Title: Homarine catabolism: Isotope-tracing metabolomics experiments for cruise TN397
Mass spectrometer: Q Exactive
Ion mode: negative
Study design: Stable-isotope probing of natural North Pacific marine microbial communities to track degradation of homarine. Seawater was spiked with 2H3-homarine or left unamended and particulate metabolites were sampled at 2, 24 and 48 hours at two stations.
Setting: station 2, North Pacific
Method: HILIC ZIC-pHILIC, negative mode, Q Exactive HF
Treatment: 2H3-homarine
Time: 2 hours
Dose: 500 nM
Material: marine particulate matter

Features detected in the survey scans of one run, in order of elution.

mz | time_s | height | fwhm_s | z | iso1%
314.0842 | 137 | 1.3e5 | 5 | - | -
99.0439 | 137 | 1.2e5 | 5 | - | -
101.0231 | 137 | 1.2e5 | 5 | - | -
207.1022 | 137 | 1.1e5 | 5 | - | -
113.0233 | 137 | 8.9e4 | 7 | - | -
143.0703 | 137 | 8.6e4 | 15 | - | -
231.0873 | 137 | 8.0e4 | 5 | - | -
417.2282 | 137 | 7.5e4 | 5 | - | -
146.0456 | 137 | 7.4e4 | 9 | - | -
61.0089 | 137 | 5.3e4 | 31 | - | -
187.0975 | 137 | 5.1e4 | 8 | - | -
141.0546 | 137 | 4.7e4 | 7 | - | -
186.1129 | 138 | 5.3e5 | 4 | - | -
178.0264 | 138 | 3.5e5 | 4 | - | -
129.0546 | 138 | 3.3e5 | 5 | - | -
187.1081 | 138 | 2.7e5 | 4 | - | -
172.0614 | 138 | 2.4e5 | 5 | - | -
99.0075 | 138 | 2.1e5 | 4 | - | -
357.0619 | 138 | 2.0e5 | 4 | - | -
258.1459 | 138 | 1.8e5 | 5 | - | -
217.1190 | 138 | 1.5e5 | 5 | - | -
201.0768 | 138 | 1.4e5 | 5 | - | -
251.1036 | 138 | 8.3e4 | 4 | - | -
178.0613 | 138 | 8.2e4 | 8 | - | -
201.0888 | 138 | 7.1e4 | 15 | - | -
211.0733 | 138 | 6.2e4 | 10 | - | -
170.0814 | 138 | 6.1e4 | 5 | - | -
203.0563 | 138 | 5.6e4 | 9 | - | -
191.0931 | 138 | 5.6e4 | 10 | - | -
176.0571 | 138 | 5.1e4 | 22 | - | -
217.0717 | 138 | 4.4e4 | 6 | - | -
211.0616 | 138 | 3.9e4 | 11 | - | -
97.0283 | 138 | 3.8e4 | 6 | - | -
289.0930 | 139 | 4.1e5 | 5 | - | -
143.0342 | 139 | 7.9e4 | 9 | - | -
233.0665 | 139 | 7.1e4 | 7 | - | -
335.1353 | 139 | 5.0e4 | 5 | - | -
115.0031 | 139 | 4.8e4 | 12 | - | -
213.0115 | 140 | 4.5e4 | 7 | - | -
75.0075 | 141 | 4.7e5 | 44 | - | -
141.0183 | 141 | 3.8e4 | 7 | - | -
137.0346 | 142 | 2.4e5 | 8 | - | -
169.0975 | 142 | 2.2e5 | 38 | - | -
78.9177 | 142 | 5.8e4 | 20 | - | -
215.0093 | 142 | 4.8e4 | 55 | - | -
90.9701 | 142 | 4.7e4 | 10 | - | -
76.9868 | 142 | 3.5e5 | 11 | - | -
93.0446 | 142 | 1.5e5 | 6 | - | -
74.9924 | 142 | 6.2e4 | 11 | - | -
126.0298 | 142 | 5.2e4 | 8 | - | -
122.0236 | 144 | 2.0e5 | 4 | - | -
134.0461 | 144 | 1.1e5 | 9 | - | -
61.0047 | 144 | 7.3e4 | 5 | - | -
129.0295 | 144 | 4.1e4 | 9 | - | -
214.0804 | 145 | 9.1e4 | 41 | - | -
168.0591 | 145 | 4.4e4 | 11 | - | -
120.0556 | 146 | 4.6e5 | 14 | 1 | 8
115.0057 | 147 | 4.3e4 | 11 | - | -
134.0461 | 148 | 1.2e5 | 9 | - | -
154.9977 | 149 | 6.4e4 | 9 | - | -
82.9597 | 149 | 5.7e4 | 41 | - | -
122.0237 | 150 | 4.1e5 | 10 | - | -
248.7663 | 151 | 5.8e4 | 12 | - | -
111.0076 | 151 | 5.4e4 | 9 | - | -
109.9408 | 151 | 4.5e4 | 5 | - | -
214.0784 | 152 | 8.0e4 | 22 | - | -
61.0362 | 152 | 6.7e4 | 20 | - | -
221.1543 | 152 | 5.5e4 | 15 | - | -
125.0710 | 152 | 4.3e4 | 25 | - | -
78.9177 | 152 | 4.2e4 | 15 | - | -
74.9926 | 153 | 6.1e4 | 29 | - | -
93.0195 | 153 | 3.9e4 | 10 | - | -
191.0567 | 153 | 4.4e4 | 24 | - | -
116.0342 | 153 | 4.1e4 | 6 | - | -
212.2368 | 153 | 3.8e4 | 7 | - | -
61.0038 | 154 | 7.7e4 | 25 | - | -
146.9650 | 154 | 4.8e4 | 19 | - | -
145.0510 | 156 | 5.1e5 | 27 | 1 | 10
189.0887 | 156 | 4.1e4 | 10 | - | -
61.0018 | 157 | 1.4e5 | 5 | - | -
61.0270 | 157 | 1.0e5 | 17 | - | -
114.9350 | 159 | 1.5e5 | 5 | - | -
116.9333 | 159 | 6.1e4 | 14 | - | -
337.9061 | 159 | 5.5e4 | 12 | - | -
115.0057 | 159 | 4.6e4 | 14 | - | -
85.0395 | 161 | 6.4e4 | 20 | - | -
147.0302 | 161 | 6.0e4 | 24 | - | -
80.0106 | 161 | 3.9e4 | 16 | - | -
99.0551 | 161 | 3.9e4 | 22 | - | -
196.9101 | 162 | 4.2e4 | 9 | - | -
96.9837 | 162 | 4.2e4 | 10 | - | -
283.6372 | 162 | 4.1e4 | 10 | - | -
221.0675 | 163 | 5.0e4 | 14 | - | -
243.0998 | 163 | 4.2e4 | 9 | - | -
169.0510 | 163 | 4.0e4 | 22 | - | -
248.7664 | 164 | 4.8e4 | 10 | - | -
179.0568 | 164 | 4.7e4 | 9 | - | -
249.1777 | 164 | 4.2e4 | 21 | - | -
111.0076 | 164 | 3.8e4 | 13 | - | -
151.0503 | 164 | 4.4e4 | 38 | - | -
132.0386 | 164 | 4.0e4 | 9 | - | -
120.0556 | 165 | 5.1e5 | 7 | - | -
61.0174 | 165 | 4.7e5 | 9 | - | -
61.0267 | 166 | 5.9e4 | 8 | - | -
228.0695 | 166 | 5.3e4 | 55 | - | -
112.0505 | 166 | 4.1e4 | 5 | - | -
88.0028 | 167 | 8.3e4 | 44 | - | -
113.0233 | 167 | 5.2e4 | 9 | - | -
91.0209 | 168 | 4.0e5 | 109 | - | -
61.0064 | 168 | 6.8e4 | 16 | - | -
196.9101 | 169 | 6.1e4 | 6 | - | -
221.1545 | 169 | 5.0e4 | 62 | - | -
150.0299 | 170 | 7.1e4 | 73 | - | -
115.0137 | 170 | 4.9e4 | 14 | - | -
187.1081 | 170 | 4.0e4 | 21 | - | -
139.9370 | 171 | 6.1e4 | 7 | - | -
123.9363 | 171 | 4.1e4 | 7 | - | -
311.1691 | 171 | 3.9e4 | 20 | - | -
178.0613 | 171 | 3.8e4 | 7 | - | -
122.0348 | 172 | 4.2e5 | 24 | - | -
161.0824 | 172 | 1.9e5 | 13 | - | -
104.0242 | 172 | 1.5e5 | 21 | - | -
135.0301 | 172 | 1.2e5 | 5 | - | -
134.0461 | 172 | 1.1e5 | 24 | - | -
117.0192 | 172 | 8.2e4 | 9 | - | -
146.0543 | 172 | 7.3e4 | 36 | - | -
211.0733 | 172 | 4.2e4 | 14 | - | -
61.0359 | 173 | 9.2e4 | 32 | - | -
61.0038 | 173 | 6.9e4 | 18 | - | -
200.0572 | 174 | 5.2e4 | 15 | - | -
133.9907 | 175 | 7.8e4 | 29 | - | -
93.0275 | 175 | 6.7e4 | 34 | - | -
228.0888 | 175 | 5.6e4 | 38 | - | -
76.9868 | 176 | 4.7e5 | 11 | - | -
108.0443 | 176 | 7.6e4 | 3 | - | -
157.0113 | 176 | 5.8e4 | 31 | - | -
238.1276 | 176 | 5.5e4 | 56 | - | -
159.0301 | 176 | 4.7e4 | 34 | - | -
222.9696 | 176 | 4.2e4 | 7 | - | -
80.0106 | 176 | 4.0e4 | 11 | - | -
226.9795 | 176 | 3.9e4 | 15 | - | -
123.0665 | 177 | 2.3e5 | 5 | - | -
160.0620 | 177 | 1.6e5 | 11 | - | -
191.0931 | 177 | 1.0e5 | 13 | - | -
158.0715 | 177 | 8.5e4 | 13 | - | -
201.0888 | 177 | 7.1e4 | 39 | - | -
119.0477 | 177 | 4.8e4 | 17 | - | -
122.0542 | 177 | 4.2e4 | 14 | - | -
336.3275 | 178 | 6.4e4 | 36 | - | -
166.0616 | 179 | 7.3e4 | 11 | - | -
112.0141 | 179 | 5.7e4 | 6 | - | -
83.0432 | 179 | 5.0e4 | 10 | - | -
137.0710 | 179 | 5.0e4 | 32 | - | -
152.0820 | 179 | 4.4e4 | 15 | - | -
61.0270 | 180 | 1.0e5 | 12 | - | -
124.0587 | 181 | 5.0e4 | 24 | - | -
99.0439 | 181 | 4.1e4 | 16 | - | -
125.0346 | 182 | 3.1e5 | 39 | - | -
213.0888 | 182 | 8.6e4 | 15 | - | -
143.0348 | 182 | 7.3e4 | 5 | - | -
229.0841 | 182 | 6.9e4 | 6 | - | -
149.0824 | 182 | 6.7e4 | 46 | - | -
196.0623 | 182 | 6.3e4 | 34 | - | -
218.1045 | 182 | 5.9e4 | 15 | - | -
154.0612 | 182 | 5.5e4 | 16 | - | -
191.0568 | 182 | 5.5e4 | 11 | - | -
93.0191 | 182 | 5.2e4 | 22 | - | -
211.0734 | 182 | 5.1e4 | 6 | - | -
179.0568 | 183 | 6.2e4 | 16 | - | -
61.0367 | 184 | 7.6e4 | 23 | - | -
157.0112 | 184 | 4.9e4 | 8 | - | -
137.9395 | 185 | 3.0e5 | 92 | - | -
227.2015 | 185 | 6.3e4 | 16 | - | -
186.1128 | 185 | 5.8e4 | 18 | - | -
96.0191 | 185 | 5.3e4 | 21 | - | -
116.9274 | 187 | 1.9e5 | 22 | - | -
84.0272 | 189 | 1.2e5 | 15 | - | -
93.0446 | 189 | 1.1e5 | 38 | - | -
112.0505 | 189 | 1.0e5 | 11 | - | -
94.0035 | 189 | 1.0e5 | 13 | - | -
80.0242 | 189 | 8.4e4 | 38 | - | -
117.0195 | 189 | 8.3e4 | 13 | - | -
151.0504 | 189 | 4.2e4 | 7 | - | -
110.0712 | 189 | 4.1e4 | 18 | - | -
87.0439 | 190 | 5.7e5 | 27 | - | -
114.9351 | 190 | 8.5e4 | 25 | - | -
248.7659 | 190 | 5.5e4 | 32 | - | -
129.0295 | 190 | 5.2e4 | 54 | - | -
105.9822 | 190 | 4.7e4 | 6 | - | -
248.9008 | 190 | 4.4e4 | 25 | - | -
82.0480 | 190 | 4.2e4 | 6 | - | -
103.0290 | 190 | 4.0e4 | 11 | - | -
99.0076 | 191 | 8.1e4 | 19 | - | -
249.1780 | 191 | 5.0e4 | 16 | - | -
61.0060 | 192 | 5.8e4 | 7 | - | -
79.0289 | 193 | 1.0e5 | 18 | - | -
147.0303 | 193 | 8.2e4 | 23 | - | -
83.0432 | 193 | 5.9e4 | 17 | - | -
126.0663 | 193 | 5.1e4 | 7 | - | -
199.0732 | 193 | 5.1e4 | 17 | - | -
241.0837 | 193 | 4.4e4 | 29 | - | -
230.1046 | 193 | 4.0e4 | 7 | - | -
119.0240 | 194 | 1.3e5 | 10 | - | -
176.0571 | 194 | 6.6e4 | 32 | - | -
169.0512 | 194 | 6.3e4 | 7 | - | -
71.0126 | 194 | 5.5e4 | 8 | - | -
170.0464 | 194 | 4.6e4 | 18 | - | -
192.9129 | 195 | 1.5e5 | 10 | - | -
194.9099 | 195 | 9.6e4 | 11 | - | -
115.0057 | 195 | 4.2e4 | 37 | - | -
135.0666 | 197 | 2.1e5 | 39 | - | -
142.0401 | 197 | 1.0e5 | 22 | - | -
289.0931 | 197 | 8.8e4 | 28 | - | -
68.0242 | 197 | 7.6e4 | 63 | - | -
176.0823 | 197 | 7.4e4 | 43 | - | -
155.0354 | 197 | 6.4e4 | 53 | - | -
131.0433 | 197 | 5.2e4 | 17 | - | -
199.0617 | 197 | 4.7e4 | 7 | - | -
473.2825 | 197 | 4.0e4 | 14 | - | -
61.0271 | 198 | 9.2e4 | 16 | - | -
239.1127 | 199 | 5.5e4 | 114 | - | -
122.0349 | 200 | 4.6e5 | 32 | - | -
146.0462 | 200 | 8.6e4 | 6 | - | -
93.0195 | 200 | 8.0e4 | 15 | - | -
110.0236 | 200 | 7.0e4 | 7 | - | -
154.0614 | 200 | 6.2e4 | 9 | - | -
191.0568 | 200 | 5.9e4 | 7 | - | -
204.0886 | 200 | 5.8e4 | 29 | - | -
123.0290 | 200 | 4.6e4 | 12 | - | -
95.9790 | 201 | 2.4e5 | 60 | - | -
61.0359 | 201 | 1.0e5 | 45 | - | -
160.9717 | 201 | 6.3e4 | 8 | - | -
108.0444 | 201 | 5.3e4 | 15 | - | -
189.0887 | 201 | 4.9e4 | 20 | - | -
107.0604 | 201 | 4.1e4 | 9 | - | -
61.0174 | 202 | 5.7e5 | 9 | - | -
93.0334 | 202 | 3.6e5 | 69 | - | -
110.9746 | 202 | 1.6e5 | 15 | - | -
187.0731 | 202 | 7.4e4 | 23 | - | -
169.0512 | 202 | 6.6e4 | 9 | - | -
214.0798 | 203 | 9.0e4 | 8 | - | -
112.0141 | 203 | 5.8e4 | 22 | - | -
222.9697 | 203 | 4.9e4 | 25 | - | -
96.0191 | 204 | 4.9e4 | 14 | - | -
213.0886 | 205 | 1.2e5 | 24 | - | -
96.0443 | 205 | 5.1e4 | 9 | - | -
122.0236 | 206 | 4.5e5 | 12 | - | -
115.0138 | 206 | 4.1e4 | 10 | - | -
108.0192 | 207 | 2.8e5 | 43 | - | -
117.0196 | 207 | 1.2e5 | 28 | - | -
123.0189 | 207 | 1.1e5 | 6 | - | -
225.0891 | 207 | 1.0e5 | 17 | - | -
115.0291 | 207 | 9.1e4 | 25 | - | -
149.0824 | 207 | 8.4e4 | 14 | - | -
121.0589 | 207 | 7.7e4 | 16 | - | -
193.0726 | 207 | 6.1e4 | 19 | - | -
159.0302 | 207 | 6.1e4 | 9 | - | -
205.0721 | 207 | 6.1e4 | 28 | - | -
110.0713 | 207 | 6.0e4 | 8 | - | -
82.9529 | 208 | 4.2e5 | 11 | - | -
109.9408 | 208 | 5.6e4 | 69 | - | -
84.9500 | 209 | 1.7e5 | 11 | - | -
217.1193 | 209 | 4.8e4 | 15 | - | -
226.9703 | 209 | 4.4e4 | 5 | - | -
61.0172 | 210 | 4.8e5 | 6 | - | -
61.0270 | 210 | 1.1e5 | 17 | - | -
95.9790 | 211 | 3.6e5 | 7 | - | -
103.0389 | 211 | 1.8e5 | 21 | - | -
238.1274 | 211 | 5.9e4 | 6 | - | -
473.2831 | 211 | 4.2e4 | 8 | - | -
129.0182 | 212 | 1.2e5 | 26 | - | -
61.0368 | 212 | 8.8e4 | 7 | - | -
91.0388 | 212 | 6.1e4 | 50 | - | -
188.0571 | 216 | 5.2e4 | 6 | - | -
79.0289 | 216 | 5.2e4 | 5 | - | -
178.0614 | 216 | 4.2e4 | 4 | - | -
114.0550 | 216 | 3.9e4 | 7 | - | -
61.0270 | 217 | 8.9e4 | 12 | - | -
88.0392 | 217 | 5.0e4 | 9 | - | -
87.0075 | 218 | 2.7e5 | 38 | - | -
114.9351 | 218 | 9.3e4 | 18 | - | -
146.0543 | 218 | 5.0e4 | 11 | - | -
131.0433 | 219 | 4.7e4 | 13 | - | -
201.0891 | 219 | 4.1e4 | 15 | - | -
230.1045 | 220 | 4.8e4 | 19 | - | -
177.0411 | 220 | 4.0e4 | 8 | - | -
61.0035 | 220 | 8.0e4 | 48 | - | -
80.0106 | 220 | 5.7e4 | 7 | - | -
112.0141 | 220 | 4.1e4 | 11 | - | -
95.9790 | 222 | 3.1e5 | 6 | - | -
112.0505 | 222 | 7.7e4 | 16 | - | -
147.0556 | 222 | 5.0e4 | 7 | - | -
178.0614 | 222 | 4.6e4 | 17 | - | -
249.9700 | 223 | 2.2e5 | 318 | - | -
336.3274 | 223 | 6.6e4 | 35 | - | -
150.0300 | 224 | 7.2e4 | 6 | - | -
187.0731 | 224 | 4.9e4 | 10 | - | -
123.0301 | 224 | 4.4e4 | 5 | - | -
164.0571 | 224 | 4.2e4 | 5 | - | -
159.0303 | 224 | 3.9e4 | 10 | - | -
119.0433 | 224 | 3.9e4 | 17 | - | -
115.0389 | 225 | 3.3e5 | 22 | 1 | 15
98.0348 | 225 | 9.5e4 | 10 | - | -
218.1043 | 225 | 5.3e4 | 15 | - | -
115.0057 | 225 | 4.8e4 | 16 | - | -
76.9868 | 226 | 3.4e5 | 5 | - | -
165.0774 | 226 | 1.2e5 | 7 | - | -
164.0458 | 226 | 7.7e4 | 10 | - | -
176.0823 | 226 | 7.4e4 | 5 | - | -
154.0613 | 226 | 5.3e4 | 6 | - | -
99.0552 | 226 | 5.2e4 | 12 | - | -
126.0299 | 226 | 4.7e4 | 21 | - | -
137.0541 | 226 | 4.4e4 | 12 | - | -
226.9664 | 226 | 4.3e4 | 16 | - | -
197.0823 | 226 | 3.8e4 | 6 | - | -
94.0399 | 227 | 1.3e5 | 18 | - | -
61.0270 | 227 | 1.1e5 | 22 | - | -
80.0242 | 227 | 7.9e4 | 7 | - | -
158.0715 | 227 | 7.5e4 | 24 | - | -
94.0035 | 227 | 6.2e4 | 17 | - | -
131.0703 | 227 | 6.1e4 | 7 | - | -
125.0710 | 227 | 6.0e4 | 18 | - | -
111.0076 | 228 | 6.2e4 | 48 | - | -
155.0355 | 228 | 5.5e4 | 11 | - | -
227.2015 | 228 | 4.2e4 | 6 | - | -
61.0044 | 229 | 7.9e4 | 41 | - | -
87.0439 | 231 | 5.1e5 | 28 | - | -
61.0174 | 231 | 4.2e5 | 8 | - | -
134.0461 | 231 | 9.6e4 | 17 | - | -
248.7658 | 231 | 7.1e4 | 14 | - | -
78.9177 | 231 | 6.8e4 | 47 | - | -
129.0183 | 231 | 2.3e5 | 30 | - | -
172.9572 | 232 | 1.3e5 | 32 | - | -
152.0378 | 232 | 7.9e4 | 9 | - | -
100.0028 | 233 | 8.9e4 | 27 | - | -
82.9597 | 233 | 6.1e4 | 100 | - | -
76.9688 | 234 | 5.4e5 | 52 | - | -
207.0658 | 234 | 5.0e5 | 7 | - | -
210.0591 | 234 | 1.8e5 | 26 | - | -
163.0756 | 234 | 9.5e4 | 5 | - | -
215.0926 | 234 | 7.2e4 | 7 | - | -
109.9409 | 234 | 6.2e4 | 17 | - | -
169.0511 | 234 | 5.9e4 | 23 | - | -
473.2830 | 234 | 5.7e4 | 17 | - | -
110.0712 | 234 | 5.0e4 | 18 | - | -
218.1044 | 234 | 3.9e4 | 7 | - | -
211.0971 | 235 | 1.4e5 | 4 | - | -
93.0194 | 235 | 1.1e5 | 7 | - | -
213.0886 | 235 | 1.0e5 | 28 | - | -
146.0462 | 235 | 8.0e4 | 6 | - | -
94.0035 | 235 | 7.9e4 | 4 | - | -
193.0724 | 235 | 6.7e4 | 16 | - | -
99.0076 | 235 | 4.5e4 | 5 | - | -
76.0028 | 236 | 1.2e5 | 6 | - | -
220.0835 | 236 | 8.1e4 | 19 | - | -
76.9868 | 237 | 3.7e5 | 5 | - | -
84.0443 | 237 | 8.7e4 | 14 | - | -
68.0242 | 237 | 8.6e4 | 29 | - | -
210.0782 | 237 | 6.9e4 | 20 | - | -
143.0353 | 237 | 6.7e4 | 13 | - | -
189.0888 | 237 | 4.9e4 | 12 | - | -
85.0031 | 237 | 4.9e4 | 11 | - | -
78.9656 | 237 | 4.2e4 | 10 | - | -
168.0328 | 239 | 7.4e4 | 5 | - | -
228.0697 | 239 | 6.6e4 | 10 | - | -
112.0141 | 239 | 5.4e4 | 24 | - | -
128.0092 | 239 | 4.2e4 | 12 | - | -
139.9370 | 240 | 7.0e4 | 74 | - | -
187.1082 | 240 | 6.7e4 | 28 | - | -
222.9698 | 240 | 5.0e4 | 19 | - | -
77.9684 | 240 | 4.7e4 | 10 | - | -
235.9530 | 240 | 4.7e4 | 5 | - | -
87.0439 | 241 | 4.9e5 | 39 | - | -
156.0558 | 241 | 8.5e4 | 21 | - | -
61.0028 | 242 | 1.3e5 | 6 | - | -
215.0738 | 242 | 1.2e5 | 35 | - | -
214.0801 | 242 | 1.1e5 | 45 | - | -
154.9465 | 242 | 5.4e4 | 22 | - | -
122.0348 | 243 | 4.8e5 | 16 | - | -
161.0459 | 243 | 1.6e5 | 18 | - | -
213.0887 | 243 | 1.0e5 | 6 | - | -
119.0352 | 243 | 1.0e5 | 14 | - | -
188.0572 | 243 | 9.5e4 | 29 | - | -
142.0400 | 243 | 9.0e4 | 39 | - | -
164.0457 | 243 | 8.7e4 | 9 | - | -
174.0665 | 243 | 8.3e4 | 23 | - | -
147.0303 | 243 | 7.4e4 | 35 | - | -
146.0543 | 243 | 7.4e4 | 19 | - | -
205.0722 | 243 | 7.0e4 | 18 | - | -
203.0932 | 243 | 7.0e4 | 16 | - | -
176.0933 | 243 | 6.9e4 | 18 | - | -
149.0824 | 243 | 6.6e4 | 15 | - | -
191.0568 | 243 | 6.5e4 | 7 | - | -
228.0887 | 243 | 6.2e4 | 11 | - | -
201.0888 | 243 | 5.7e4 | 12 | - | -
187.0731 | 243 | 5.6e4 | 7 | - | -
93.0276 | 243 | 5.6e4 | 22 | - | -
196.0623 | 243 | 5.2e4 | 21 | - | -
126.0662 | 243 | 4.1e4 | 6 | - | -
164.0649 | 243 | 4.0e4 | 9 | - | -
